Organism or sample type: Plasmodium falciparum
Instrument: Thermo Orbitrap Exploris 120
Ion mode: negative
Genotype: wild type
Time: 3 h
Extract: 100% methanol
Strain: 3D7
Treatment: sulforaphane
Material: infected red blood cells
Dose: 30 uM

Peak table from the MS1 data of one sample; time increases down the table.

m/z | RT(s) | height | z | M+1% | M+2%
96.009 | 811 | 9.5e4 | - | - | -
879.398 | 811 | 7.5e4 | - | - | -
782.411 | 812 | 7.5e4 | - | - | -
936.698 | 812 | 7.2e4 | - | - | -
473.311 | 812 | 7.0e4 | - | - | -
906.687 | 813 | 8.8e4 | - | - | -
78.959 | 813 | 8.2e4 | - | - | -
985.331 | 813 | 7.1e4 | - | - | -
144.965 | 814 | 1.2e5 | - | - | -
125.900 | 814 | 1.0e5 | - | - | -
879.367 | 814 | 7.4e4 | - | - | -
844.045 | 815 | 7.3e4 | - | - | -
928.019 | 815 | 6.6e4 | - | - | -
853.704 | 816 | 8.9e4 | - | - | -
93.020 | 816 | 6.7e4 | - | - | -
820.717 | 817 | 7.8e4 | - | - | -
1010.664 | 817 | 6.6e4 | - | - | -
123.902 | 818 | 2.8e5 | - | - | -
914.689 | 819 | 8.1e4 | - | - | -
808.723 | 819 | 7.9e4 | - | - | -
892.699 | 819 | 7.4e4 | - | - | -
195.906 | 820 | 3.6e5 | - | - | -
117.929 | 820 | 2.6e5 | - | - | -
272.883 | 820 | 2.4e5 | - | - | -
118.918 | 820 | 1.7e5 | - | - | -
747.740 | 820 | 1.4e5 | - | - | -
680.768 | 820 | 8.2e4 | - | - | -
998.662 | 820 | 6.8e4 | - | - | -
800.722 | 821 | 1.1e5 | - | - | -
773.402 | 821 | 9.4e4 | - | - | -
189.040 | 822 | 2.6e5 | - | - | -
738.081 | 822 | 7.4e4 | - | - | -
959.668 | 822 | 6.9e4 | - | - | -
604.070 | 822 | 1.8e5 | 1 | 19 | -
694.757 | 822 | 1.6e5 | - | - | -
730.750 | 822 | 9.2e4 | - | - | -
857.376 | 822 | 7.5e4 | - | - | -
588.794 | 823 | 1.6e5 | - | - | -
714.753 | 823 | 1.4e5 | - | - | -
702.759 | 823 | 1.1e5 | - | - | -
